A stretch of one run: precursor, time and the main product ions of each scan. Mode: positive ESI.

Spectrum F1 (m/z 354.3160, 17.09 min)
354.3160	100
353.3040	12
354.2310	4
354.2842	1

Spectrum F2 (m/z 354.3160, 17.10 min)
337.2234	100
175.0914	79
103.1001	77
298.3124	75
279.2480	49
336.1497	38
272.2241	31
317.1089	30
274.8015	26
309.3084	25
297.3682	23
269.9973	22
258.0850	22
255.0756	21
215.2019	21
269.1208	15
287.0966	15
186.1945	14
227.1147	13
125.1182	12
161.1150	12
160.0734	11
167.1149	11
240.7817	11
130.0301	11
177.1757	10
213.2615	8
282.1979	7

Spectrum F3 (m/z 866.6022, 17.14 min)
609.5083	100
257.9424	80
765.5107	32
350.2744	12
240.0317	11
610.5600	9
307.3177	9
760.7880	8
361.4095	5
848.7708	5
600.3743	4
808.4162	4
457.3348	3
733.6426	3
627.5431	3
651.5193	3
731.4922	3
823.2905	3
570.3748	2
283.2827	2
311.2318	2
299.1474	2
645.9361	2
762.9687	2

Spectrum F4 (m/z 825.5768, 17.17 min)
640.5382	100
652.6528	17
807.5013	15
767.5399	11
626.8141	11
227.1637	9
184.1674	8
284.1259	8
651.2803	7
701.6401	7
658.5363	7
579.5153	5
459.2438	5
738.7419	5
185.2012	5
808.7384	5
545.3239	5
614.7292	5
377.4106	5
641.2873	5
661.6833	5
727.5354	4
354.0232	4
708.4573	4
374.2805	4
660.4501	4
766.3005	4
703.5166	4

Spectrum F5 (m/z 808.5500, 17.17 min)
102.0551	100
184.0738	83
609.5252	63
535.4895	32
591.5106	11
707.4984	11
627.5312	10
185.0767	10
517.4751	9
689.4849	7
641.7253	7
757.9133	5
135.1183	5
690.2406	5
111.0936	5
624.0587	4
659.8759	4
310.7146	4
760.3495	4
324.2905	4
166.8567	4
679.7980	4
780.3583	4
131.0858	4
326.0374	4
334.0326	4
116.1083	4
517.5775	4

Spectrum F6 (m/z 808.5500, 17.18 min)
609.5247	100
707.5410	17
790.4941	15
535.5196	14
689.6121	9
696.5500	6
627.6000	6
623.6839	4
517.5678	4
591.6643	4
184.0099	2
791.4723	2
493.4464	2

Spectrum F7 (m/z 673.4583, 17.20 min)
473.5046	100
654.8464	80
568.3784	63
638.5089	59
582.4583	58
656.5959	56
305.2566	51
386.2139	45
455.9114	44
599.5339	36
532.4194	35
624.0137	34
350.3663	34
486.3324	33
431.4317	33
418.3537	25
655.6963	25
455.2291	19
569.5637	18
361.0039	17
385.3574	16
557.5265	16
615.4080	12
199.1214	12
460.3432	9

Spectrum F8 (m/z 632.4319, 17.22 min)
479.1052	100
173.0569	91
179.0149	20
477.7829	9
137.0103	5
131.0477	3
300.1328	3
476.5742	2

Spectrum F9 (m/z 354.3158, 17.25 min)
354.3162	100
353.3041	12
354.2208	4
354.3703	2
354.3517	2
354.3937	1
354.4179	1

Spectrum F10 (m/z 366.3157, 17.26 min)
366.3162	100
284.2950	1

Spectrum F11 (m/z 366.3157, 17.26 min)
284.2837	100
349.3338	40
331.3394	21
256.1620	18
348.4180	15
213.2257	10
279.9609	9
211.2360	8
287.0568	7
254.2860	7
324.3228	7
307.1602	7
296.2477	6
163.1917	6
303.2926	6
312.2650	6
123.1324	6
351.3760	6
276.2724	6
226.2188	5
253.2354	5
283.2638	5
267.2650	5
214.1007	4
268.1780	4
295.3071	4
308.1709	3
269.2541	3

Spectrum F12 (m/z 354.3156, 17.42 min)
354.3161	100
353.3039	12
354.2293	4
354.3948	1

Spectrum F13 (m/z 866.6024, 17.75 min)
609.4784	100
257.9897	82
681.6427	28
765.6447	15
808.4008	12
790.0023	10
352.2889	9
652.4797	9
309.2071	9
731.7632	8
580.2978	8
220.9438	7
811.7759	6
806.5068	6
654.3787	5
255.1632	5
699.1671	5
457.1183	5
762.7551	4
499.1892	4
468.1951	4
703.3856	4
764.8561	4
649.5131	4
778.5813	4
506.7693	4
262.0011	4
644.3610	4

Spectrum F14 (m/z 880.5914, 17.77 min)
183.9856	100
862.7784	23
605.3320	12
665.5563	6
438.4134	5
635.6635	5
568.9099	5
620.2025	5
621.4840	4
821.5425	4
800.6414	3
819.0239	3
606.5765	3
681.5449	2
803.8887	2

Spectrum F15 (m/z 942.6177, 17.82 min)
316.0024	100
627.5688	90
783.5599	21
399.3379	7
628.5347	5
924.3492	4
298.0980	3
884.7584	2

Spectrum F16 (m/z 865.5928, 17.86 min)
680.6373	100
848.3585	29
807.6276	28
847.6039	21
778.4301	11
766.2849	10
525.3121	10
689.5909	9
661.6919	9
829.2324	7
789.6919	7
650.5156	7
605.7948	5
783.7243	5
806.7145	4
585.3992	4
439.2522	4
464.2043	3
701.4403	3
311.8825	3
765.0204	3
577.6035	2

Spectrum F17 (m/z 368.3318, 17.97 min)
368.3316	100
367.3197	18
368.2442	4
368.3950	3
368.4223	2
367.2332	1
367.3766	1

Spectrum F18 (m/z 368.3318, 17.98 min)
350.3945	100
351.3190	94
291.2540	38
349.3936	37
215.1591	36
196.2307	36
200.1211	33
247.1818	33
333.2103	32
294.2382	31
252.0967	27
235.1228	24
178.0753	23
181.1748	23
186.0602	22
137.1146	21
284.3077	20
261.3153	19
193.1721	18
312.3119	18
266.3282	18
283.2049	17
129.1291	16
184.0864	15
144.1658	15
145.1384	14
159.0975	13
241.2871	13

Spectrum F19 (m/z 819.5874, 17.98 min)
184.0738	100
222.0144	15
185.0779	13
125.0009	3
120.9666	3
108.1297	3
544.6338	2

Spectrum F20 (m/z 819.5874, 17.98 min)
184.0347	100
221.9841	32
718.5510	31
603.5923	12
801.6692	11
760.5167	10
565.2386	9
598.3544	9
184.9951	8
564.3234	8
717.5822	7
627.5551	7
223.0004	6
620.5826	5
761.3632	5
759.8247	5
605.6290	4
743.6263	4
800.8989	4
787.8355	4
719.6589	3
484.1245	3
535.0938	3
267.1000	3
604.6501	3
632.4968	3
577.3890	3
511.7869	3

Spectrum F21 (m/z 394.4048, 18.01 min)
394.4056	100
312.3274	8

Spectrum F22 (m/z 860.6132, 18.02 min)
603.5444	100
257.9492	45
675.5565	15
759.5314	12
843.6761	11
604.4587	11
758.8587	9
842.2341	8
207.8367	6
653.5310	5
841.3197	4
762.4406	4
518.5047	4
578.3736	4
773.5633	4
605.1646	3
520.5673	3
801.5486	3
693.4194	2

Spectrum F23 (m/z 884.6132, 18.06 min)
627.4905	100
258.0012	34
783.4444	22
628.5433	7
280.0229	2

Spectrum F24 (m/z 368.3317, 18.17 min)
368.3312	100
367.3174	16
367.3570	7
368.2448	4
368.4176	3
368.3986	1
368.3664	1
367.2331	1

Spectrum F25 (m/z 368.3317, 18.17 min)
351.2573	100
200.0159	99
350.3039	85
303.2597	43
256.2672	40
135.1798	37
163.1107	36
349.2425	35
195.2148	35
297.2572	33
111.1370	32
322.3905	26
187.0962	24
201.1036	23
220.2000	23
107.0979	22
284.2995	22
304.2635	20
221.2711	20
79.1050	19
137.0867	19
191.1852	17
249.1957	16
121.1225	16
240.2241	15
158.0866	14
286.8942	14
276.3138	14

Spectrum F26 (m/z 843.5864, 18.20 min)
629.6266	100
785.5682	75
227.2204	59
628.6618	52
767.7701	49
602.5615	42
783.1370	41
745.7795	40
794.8983	39
681.5361	38
826.5942	35
749.7671	34
526.1114	33
676.3290	33
762.7512	33
702.6971	29
481.3032	28
758.5925	28
825.6158	28
421.4265	27
576.5847	26
813.7736	26
514.4553	25
724.1560	23
252.2684	22
799.5353	20
668.9891	20
283.1780	19

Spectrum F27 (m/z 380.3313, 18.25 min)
380.3317	100
379.3196	16
380.2414	3
380.4178	1
379.2288	1

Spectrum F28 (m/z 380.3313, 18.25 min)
352.4015	100
362.4297	91
363.3861	79
361.1834	60
345.3774	54
298.3422	47
287.1879	43
211.0946	37
348.2952	37
240.2779	33
294.8828	31
307.2449	28
317.3447	28
270.3081	27
239.1219	25
256.7433	20
268.2896	19
309.3296	19
299.1614	18
212.2334	18
266.8132	18
295.9938	17
338.2875	17
312.2104	16
198.2510	16
262.2368	15
242.0226	15
315.3208	14

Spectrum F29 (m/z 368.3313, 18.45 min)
368.3319	100
367.3199	15
368.2447	4
368.4163	3
368.3737	2
368.3984	1
367.3770	1
367.2328	1

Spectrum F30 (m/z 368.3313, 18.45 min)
285.3352	100
350.4002	65
199.8813	59
215.0165	28
310.0795	28
158.1303	28
351.3514	28
242.3065	25
308.3023	24
333.3299	23
293.3560	18
324.2620	18
323.0420	16
312.2834	15
149.1387	13
173.1796	12
159.1841	12
349.3120	10
168.1219	10
176.1820	10
209.0621	10
244.2226	10
213.2025	9
353.2912	9
322.3391	9
251.8961	8
131.1664	8
174.2195	7

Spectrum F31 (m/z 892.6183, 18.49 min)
635.4897	100
257.8897	69
791.5355	38
352.2348	13
707.6571	12
834.5123	9
706.8092	9
786.5741	7
860.5132	7
874.5100	7
793.5131	6
875.8057	6
463.3602	6
733.4359	5
566.4327	4
325.2757	4
285.1154	4
591.4362	4
636.2998	4
747.8448	3
728.6182	3
628.4540	3
693.7100	3
623.4507	3
787.5331	3
865.4359	3
488.3853	2
611.8400	2

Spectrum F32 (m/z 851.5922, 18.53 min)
666.5480	100
833.2862	45
687.6473	42
792.6050	36
793.5659	35
533.9481	29
682.7603	28
630.1895	24
590.1790	22
273.2007	21
642.7892	20
532.4612	19
829.6430	18
673.9918	16
775.5441	16
809.3799	16
367.2271	15
627.9523	14
816.7546	14
312.1451	13
750.4463	13
754.5043	12
489.4748	12
375.4210	11
365.2477	10
478.2794	10
791.5900	10
744.2434	10

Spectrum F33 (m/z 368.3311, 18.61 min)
368.3316	100
367.3195	14
368.2439	4
368.4162	2
368.3997	1
368.3863	1
367.2332	1

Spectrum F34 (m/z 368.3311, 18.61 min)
200.1551	100
308.3425	76
350.2935	71
284.3370	59
285.2660	55
312.3285	45
351.2843	39
341.2141	35
117.0447	33
276.2430	30
323.0735	27
93.0964	25
282.3001	25
262.2637	23
340.3220	22
209.1482	20
355.0238	20
361.2402	19
354.3936	17
186.1748	15
207.2276	14
208.1987	14
311.3555	14
247.2317	14
217.2180	13
275.3294	13
351.9592	11
279.2238	11

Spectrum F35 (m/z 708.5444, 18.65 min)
184.0738	100
185.0773	27
186.0781	12

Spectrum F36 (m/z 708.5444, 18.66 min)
184.0014	100
184.9899	30
185.9743	13

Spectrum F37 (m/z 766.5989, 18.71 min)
625.5073	100
662.2773	96
183.9752	95
661.2271	28
688.4479	24
624.5477	15
707.5212	14
708.5486	13
623.6753	13
687.7494	7
663.2937	6
558.3882	5
728.4893	4
640.2827	4
748.4353	3
749.4384	3
583.3912	3
706.7366	3
584.2879	2
557.3234	2
550.3090	2

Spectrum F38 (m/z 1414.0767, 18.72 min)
707.4894	100
706.4836	60
708.4849	51
721.5684	13
720.5413	8
722.5007	8
890.5658	7
1354.8683	6
891.5861	5
889.5983	3

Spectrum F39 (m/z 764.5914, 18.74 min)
623.4691	100
184.0551	31
706.6150	30
579.6151	6
591.6514	4
661.4843	4
524.3230	3

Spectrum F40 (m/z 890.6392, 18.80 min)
707.6026	100
705.5845	78
706.8433	34
832.7175	26
628.5352	14
764.3276	12
593.6797	10
607.2693	10
872.3801	9
577.4273	9
830.8936	9
789.2915	6
184.0773	6
227.2439	6
283.1676	5
264.1803	4
583.7094	4
397.3383	3
560.4122	3
348.0405	3
767.3719	3
420.3955	3
754.6946	2
630.3073	2

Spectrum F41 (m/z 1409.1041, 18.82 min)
889.6713	100
706.5872	74
703.6168	59
888.7620	21
705.6774	14
704.6538	13
720.6055	9
887.6776	7
886.7200	5
703.0027	4
717.6687	2

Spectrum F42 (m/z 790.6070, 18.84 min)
649.4795	100
183.9502	47
732.4838	20
605.4969	18
610.5582	11
604.6495	4
262.2398	4
524.4607	4
617.6090	3
628.5977	2

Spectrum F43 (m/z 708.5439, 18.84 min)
184.0740	100
185.0776	28
186.0785	13

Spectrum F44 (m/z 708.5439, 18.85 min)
184.0077	100
185.0105	36
185.9998	17

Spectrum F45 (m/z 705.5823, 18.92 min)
184.0741	100
185.0777	29
186.0785	13

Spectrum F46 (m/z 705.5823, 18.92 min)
183.9926	100
185.0345	31
186.0028	16
687.5181	16

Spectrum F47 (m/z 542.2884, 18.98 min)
441.2900	100
269.2595	46
287.2666	44
524.9692	22
455.2597	6
509.0221	5
285.0755	4
525.5858	4
374.2942	3
523.8936	3
506.4026	3
169.0173	3
286.1759	3
510.3282	2
274.1832	2
256.0846	2

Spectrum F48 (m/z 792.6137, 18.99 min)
183.9715	100
651.5330	15
734.5132	13
184.9767	13
733.4435	11
186.0008	8
526.3564	5
506.3000	3
650.5872	3
649.5923	3
609.5443	2
732.5161	2

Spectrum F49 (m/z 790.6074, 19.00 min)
184.0680	100
732.5536	74
649.4589	41
524.3781	11
605.5870	9
506.3176	4
610.5806	2
617.8661	2

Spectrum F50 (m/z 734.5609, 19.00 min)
184.0048	100
185.0125	30
186.0116	12

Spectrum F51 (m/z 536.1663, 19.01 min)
299.0623	100
281.0517	48
415.0375	47
149.0452	44
344.9771	18
167.0558	17
359.0293	16
223.0641	10
221.0850	9
341.0185	8
239.0956	7
326.9661	5
503.1086	4
147.0659	4
225.0434	3
355.0700	3
91.0574	3

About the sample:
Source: Homo sapiens
MS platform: LTQ Orbitrap Velos
Preparation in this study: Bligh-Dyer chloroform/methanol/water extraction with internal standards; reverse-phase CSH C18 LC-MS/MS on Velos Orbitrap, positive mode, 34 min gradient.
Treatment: SARS-CoV-2 infection (USA-WA1/2020)
Material: cells
Strain: HEK293T-ACE2
Study: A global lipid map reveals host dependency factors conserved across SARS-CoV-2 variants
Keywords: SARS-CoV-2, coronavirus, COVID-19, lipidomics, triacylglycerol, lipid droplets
